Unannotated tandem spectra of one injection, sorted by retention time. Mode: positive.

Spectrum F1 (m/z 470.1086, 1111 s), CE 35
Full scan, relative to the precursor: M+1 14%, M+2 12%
211.0595   31, 251.0845   499, 341.0016   385, 380.0912   999, 395.0424   31

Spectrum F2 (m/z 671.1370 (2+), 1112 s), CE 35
277.1010   31, 287.0839   382, 339.1573   121, 399.9758   36, 463.1854   999, 464.0679   58, 501.8643   138, 503.0600   73, 508.4200   44, 536.4149   51, 537.2305   30, 554.3563   31, 555.1834   36, 582.6185   37, 583.2313   85, 589.8100   311, 681.9556   32, 683.9547   37, 685.1357   65, 716.1779   66, 717.0258   194, 731.6613   31, 839.8934   100, 841.0182   130, 857.9836   84, 859.0182   61, 878.2803   160, 879.0842   320, 1001.9329   65, 1002.9692   80, 1016.3897   57, 1017.1693   76, 1179.1526   149

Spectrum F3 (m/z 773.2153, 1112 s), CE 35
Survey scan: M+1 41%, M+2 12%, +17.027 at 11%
243.2948   47, 287.1225   598, 329.2572   54, 382.8273   200, 431.1434   270, 449.1108   999, 458.4142   32, 593.3708   220, 597.1475   144, 608.3633   47, 611.1404   465, 620.7527   64, 653.2508   72, 698.0709   83, 699.3903   153, 727.0500   80, 729.3566   34, 737.0469   78, 754.9686   144, 762.8847   112

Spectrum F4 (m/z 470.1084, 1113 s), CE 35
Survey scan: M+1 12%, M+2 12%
211.0036   32, 251.0512   502, 340.8939   405, 380.0500   999, 395.1048   42

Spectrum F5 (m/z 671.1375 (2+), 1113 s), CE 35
287.1364   371, 339.0848   42, 342.8110   34, 463.0301   999, 464.0419   52, 501.8983   92, 503.0503   62, 508.5333   70, 536.8474   31, 555.1511   32, 582.7864   92, 589.8564   225, 590.9559   39, 659.8770   32, 685.0798   79, 716.2537   72, 717.1052   189, 839.9734   91, 840.9689   80, 857.9893   48, 859.0782   105, 878.1507   78, 879.0112   383, 1002.0082   57, 1003.1778   45, 1015.9619   48, 1017.0823   97, 1178.2905   62, 1179.0710   115

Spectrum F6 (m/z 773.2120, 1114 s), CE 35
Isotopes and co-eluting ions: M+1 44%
287.1935   999, 329.0597   38, 335.9944   56, 422.9530   58, 449.2582   344, 467.6570   58, 506.1177   41, 528.1965   57, 531.0518   71, 539.6016   36, 576.9391   88, 592.9935   214, 604.0207   113, 611.1472   549, 616.3173   37, 626.4419   44, 627.4118   111, 634.8817   45, 640.3461   112, 663.4218   75, 672.7613   171, 682.5151   160, 690.1013   116, 699.4250   106, 729.2504   45, 732.4558   127, 735.4805   58, 755.0027   136, 756.8912   32

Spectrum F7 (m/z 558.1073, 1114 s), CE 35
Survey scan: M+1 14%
174.9690   33, 231.1561   37, 256.2739   37, 289.0845   31, 307.0934   48, 321.0365   772, 339.0751   580, 340.0897   91, 380.0430   86, 393.0886   143, 429.0879   999, 450.1601   46, 462.2275   548, 465.5536   57, 468.0783   475, 469.0864   238, 471.4709   399, 483.0325   265, 495.0024   42, 503.2811   128, 509.4152   38, 537.2647   38, 540.0737   56, 543.6082   43, 546.5884   123, 547.3795   35

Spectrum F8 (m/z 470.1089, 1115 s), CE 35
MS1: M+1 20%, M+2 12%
211.0087   36, 251.0926   548, 340.9826   434, 380.0660   999, 395.0980   46

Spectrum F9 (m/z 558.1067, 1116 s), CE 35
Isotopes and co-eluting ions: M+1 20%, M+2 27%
209.1351   37, 251.1974   37, 256.0079   37, 257.1427   40, 289.0674   55, 306.9128   104, 321.0663   999, 339.0224   540, 340.0148   122, 379.9804   123, 393.0785   171, 428.9435   952, 449.9757   72, 456.4681   77, 462.1652   641, 465.3328   69, 468.0601   506, 469.0643   381, 471.5221   687, 483.0397   275, 495.0671   50, 503.1427   188, 509.0534   86, 533.2873   33, 537.4484   41, 540.0551   72, 543.8307   86, 546.2529   84, 546.8851   93

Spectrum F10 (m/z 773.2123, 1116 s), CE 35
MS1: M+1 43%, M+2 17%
287.1085   999, 324.8963   33, 395.4477   59, 440.4894   48, 449.2196   458, 500.8115   34, 524.0319   33, 526.4359   35, 593.1387   146, 600.4321   77, 610.7623   185, 622.9390   37, 642.7227   30, 669.3100   46, 710.0015   36, 721.1836   114, 724.9922   114, 729.6228   104, 736.9163   55, 746.5059   129, 754.3281   38, 755.4114   82

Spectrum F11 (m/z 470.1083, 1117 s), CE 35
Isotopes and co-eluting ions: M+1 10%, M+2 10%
211.1132   39, 251.1411   503, 340.9937   386, 380.1515   999, 395.0143   32

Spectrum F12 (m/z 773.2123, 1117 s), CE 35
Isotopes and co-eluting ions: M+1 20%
287.1917   666, 328.9852   38, 353.3015   71, 382.6646   36, 404.2265   100, 416.2908   51, 423.2259   74, 431.2021   128, 449.2256   999, 487.1744   79, 515.3831   34, 593.1558   162, 605.2746   95, 611.1193   568, 646.8899   45, 648.1671   63, 656.9391   96, 671.1913   62, 704.2935   95, 726.6894   99, 728.3615   44, 743.6854   82, 747.1441   87, 754.8141   228, 756.7758   59, 757.7958   46, 758.8957   34

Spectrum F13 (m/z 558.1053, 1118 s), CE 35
208.9881   63, 251.1256   37, 256.2303   40, 289.1793   53, 307.2115   69, 321.0405   783, 339.0120   370, 340.0120   117, 380.1465   98, 392.9335   124, 394.0604   35, 418.3945   43, 428.9946   999, 450.0665   66, 456.3303   123, 462.2354   611, 465.0308   32, 465.6606   110, 468.0676   525, 469.0565   465, 471.5258   967, 483.0262   312, 494.9407   40, 497.1805   32, 503.0328   88, 509.3217   111, 540.1592   74, 543.9030   65, 546.7413   292

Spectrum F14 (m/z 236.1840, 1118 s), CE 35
86.0827   657, 151.1238   83, 166.0815   999, 221.2276   38

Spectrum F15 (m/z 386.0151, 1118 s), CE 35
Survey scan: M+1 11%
337.9635   121, 339.0757   162, 349.9871   736, 352.0973   43, 353.0594   756, 354.9341   514, 355.7105   35, 367.7198   585, 370.1225   185, 371.0008   999, 372.7894   39

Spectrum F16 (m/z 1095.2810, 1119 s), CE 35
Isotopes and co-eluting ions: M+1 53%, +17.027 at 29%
824.6013   223, 1054.0801   999, 1077.1924   65

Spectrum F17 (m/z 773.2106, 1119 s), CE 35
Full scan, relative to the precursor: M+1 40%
287.1052   683, 317.2836   44, 343.0763   70, 366.4196   50, 431.1936   111, 449.0285   333, 457.1954   111, 488.3714   32, 490.3216   42, 502.2551   41, 503.2531   42, 517.3188   67, 529.6650   66, 566.9485   54, 591.6856   108, 597.3144   48, 598.0118   72, 610.4437   254, 611.0834   999, 612.2656   53, 628.9577   215, 640.3176   61, 674.7167   83, 676.4893   211, 684.5226   179, 705.3738   54, 708.9451   161, 710.8327   40, 712.6701   62, 723.7600   66, 728.4003   36, 730.9201   66, 756.5616   90, 757.8238   38, 767.4900   277

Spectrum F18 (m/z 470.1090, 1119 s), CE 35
211.0161   43, 251.0662   559, 340.8572   457, 380.0725   999, 452.0025   31

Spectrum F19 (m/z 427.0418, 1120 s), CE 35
204.1216   33, 268.9915   36, 278.1547   114, 312.3149   114, 351.2086   45, 352.3519   36, 354.9634   47, 365.9463   33, 380.1797   71, 381.1568   83, 382.8383   130, 396.0907   88, 398.0375   41, 408.1055   57, 408.9066   145, 410.3383   223, 411.0699   999, 412.0334   324

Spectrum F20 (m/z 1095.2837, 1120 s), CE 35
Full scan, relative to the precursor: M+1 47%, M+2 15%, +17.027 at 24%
770.8310   337, 935.4275   999, 1051.0956   424, 1077.9807   751

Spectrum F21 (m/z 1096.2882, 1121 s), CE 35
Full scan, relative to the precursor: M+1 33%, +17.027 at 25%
382.3798   568, 428.2585   540, 441.2405   247, 547.2471   831, 603.2234   999, 607.1048   524, 790.2090   404, 899.2889   558, 1005.6685   444

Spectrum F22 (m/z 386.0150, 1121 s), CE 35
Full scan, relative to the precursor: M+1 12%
338.0223   113, 339.0783   152, 350.0050   767, 352.1181   65, 352.9917   797, 354.8937   564, 355.7540   37, 367.7209   664, 370.3490   267, 370.9785   999, 372.4126   48

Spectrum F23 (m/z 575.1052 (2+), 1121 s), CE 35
287.1318   261, 309.0723   36, 360.1511   35, 361.0237   68, 396.9017   121, 406.0555   235, 463.0840   999, 464.1385   38, 486.9119   356, 493.2787   48, 494.0422   66, 506.1988   87, 507.0814   172, 522.2863   47, 523.0389   127, 524.2244   69, 525.1251   140, 677.9894   185, 679.1185   58, 685.9946   30, 687.0344   198, 696.9702   68, 810.2184   54, 810.9866   128, 973.0481   54, 986.9412   200

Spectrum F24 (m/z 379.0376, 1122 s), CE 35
309.9850   323, 311.0131   999

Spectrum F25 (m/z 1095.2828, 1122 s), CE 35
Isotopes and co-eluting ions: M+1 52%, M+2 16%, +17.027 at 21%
440.2588   512, 788.5156   451, 914.8375   999, 947.4584   356, 948.2666   619

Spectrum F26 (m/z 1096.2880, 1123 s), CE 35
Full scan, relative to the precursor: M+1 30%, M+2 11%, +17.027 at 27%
589.9998   705, 609.8292   129, 724.5294   999, 730.1428   202, 753.1646   297, 771.1470   985, 929.8260   935, 933.1205   370, 1051.5203   187

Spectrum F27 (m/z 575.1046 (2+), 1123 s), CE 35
287.1385   346, 309.0766   42, 361.0560   93, 380.9784   46, 397.1495   120, 405.9584   300, 463.0524   999, 464.1763   39, 486.4971   132, 487.1204   231, 493.2845   35, 494.0176   88, 506.4009   94, 507.0746   147, 520.9219   39, 521.8694   33, 522.9518   174, 524.1531   53, 524.9742   198, 677.9998   152, 679.0352   67, 686.1668   46, 686.9700   209, 696.9319   96, 810.3420   58, 811.1047   158, 973.0773   59, 986.0388   34, 987.0144   130

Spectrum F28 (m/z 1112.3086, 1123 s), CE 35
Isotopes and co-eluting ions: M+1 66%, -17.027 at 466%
980.7786   263, 1015.5234   277, 1053.7253   999, 1080.0367   457

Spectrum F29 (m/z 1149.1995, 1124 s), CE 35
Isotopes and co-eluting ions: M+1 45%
341.0812   176, 343.1504   64, 361.0370   278, 380.0818   69, 381.2245   126, 400.0148   92, 437.0470   246, 500.9647   171, 502.1311   63, 503.1260   114, 506.1375   110, 507.0557   137, 517.0837   93, 522.9691   143, 523.8237   71, 524.9591   384, 629.0504   920, 647.0180   69, 676.7236   64, 678.0325   170, 679.0695   92, 687.0981   119, 792.7486   95, 804.0135   67, 805.0262   974, 810.2344   131, 811.0059   187, 821.8617   58, 823.0032   225, 823.9584   496, 824.9871   216, 968.9729   232, 972.1897   154, 973.1421   163, 985.9421   296, 987.0240   999

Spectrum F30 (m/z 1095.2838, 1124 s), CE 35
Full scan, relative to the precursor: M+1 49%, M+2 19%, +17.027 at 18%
769.0770   287, 863.6357   999, 911.0461   766

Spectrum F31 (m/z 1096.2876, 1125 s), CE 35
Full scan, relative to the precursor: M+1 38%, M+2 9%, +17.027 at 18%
462.8042   999, 464.2498   67, 470.8143   371, 537.4097   300, 548.1221   186, 632.4414   169, 771.8705   128, 798.4163   186, 911.4915   136, 931.9744   142, 933.0721   474, 949.1993   654, 1035.9517   500, 1081.2573   894

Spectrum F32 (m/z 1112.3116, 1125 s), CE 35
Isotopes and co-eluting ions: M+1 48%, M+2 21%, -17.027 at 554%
409.2275   999, 1053.3035   523

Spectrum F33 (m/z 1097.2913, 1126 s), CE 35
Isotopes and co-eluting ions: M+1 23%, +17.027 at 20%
376.1480   376, 604.2133   206, 609.0391   206, 683.5240   138, 772.8780   293, 855.7914   743, 870.3608   227, 913.5957   999, 934.2239   458, 969.5481   782, 1008.4828   317, 1053.1344   685, 1079.9443   256

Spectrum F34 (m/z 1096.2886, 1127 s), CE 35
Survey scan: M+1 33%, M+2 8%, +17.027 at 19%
464.1671   257, 873.6803   313, 911.6450   619, 912.6829   999

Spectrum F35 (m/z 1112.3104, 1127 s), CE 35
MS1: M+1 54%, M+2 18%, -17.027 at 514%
608.0880   237, 762.6443   265, 792.0928   401, 904.2290   902, 954.6442   342, 1027.5995   999

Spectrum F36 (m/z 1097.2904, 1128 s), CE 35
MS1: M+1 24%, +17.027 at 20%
396.0374   73, 604.3707   96, 624.8673   169, 740.4248   315, 831.4528   999, 912.4502   86, 913.4402   611, 930.4937   325, 981.3672   54, 1053.8831   130

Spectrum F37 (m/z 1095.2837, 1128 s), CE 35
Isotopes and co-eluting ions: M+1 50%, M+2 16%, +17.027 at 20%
539.6139   430, 911.6681   546, 1077.6409   999

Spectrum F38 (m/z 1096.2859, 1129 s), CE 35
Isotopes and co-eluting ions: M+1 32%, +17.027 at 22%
463.0161   999, 464.3463   297, 476.9192   240, 481.5048   98, 540.1768   152, 711.8167   152, 770.3878   546, 771.8077   283, 799.2565   161, 856.5339   142, 912.4067   68, 932.3719   105, 933.0663   624, 934.2833   219, 1078.1685   124

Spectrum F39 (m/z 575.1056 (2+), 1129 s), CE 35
287.1536   372, 309.1065   33, 361.0710   79, 380.9066   46, 396.9778   111, 405.9969   329, 463.0519   999, 464.0372   51, 486.3923   122, 487.0853   323, 493.3250   44, 494.1143   66, 506.1315   60, 507.0458   166, 521.0169   57, 522.3478   60, 523.1558   157, 524.1284   55, 525.0405   179, 678.0395   127, 679.0972   44, 686.1757   49, 686.9248   191, 697.0081   102, 810.1249   48, 811.0176   158, 972.9556   66, 986.0438   41, 987.0550   173

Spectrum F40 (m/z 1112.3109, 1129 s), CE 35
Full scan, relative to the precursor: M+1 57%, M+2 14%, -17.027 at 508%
663.1876   435, 672.9659   999, 1093.8615   218

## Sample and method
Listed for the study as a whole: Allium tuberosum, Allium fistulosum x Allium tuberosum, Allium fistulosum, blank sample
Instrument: LTQ-FT (Thermo Fisher Scientific)
Run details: tissue: leaf; organism: Allium fistulosum; cultivar: Nissatonegi
Study: Comaparaive metabolite analysis of three Allium species
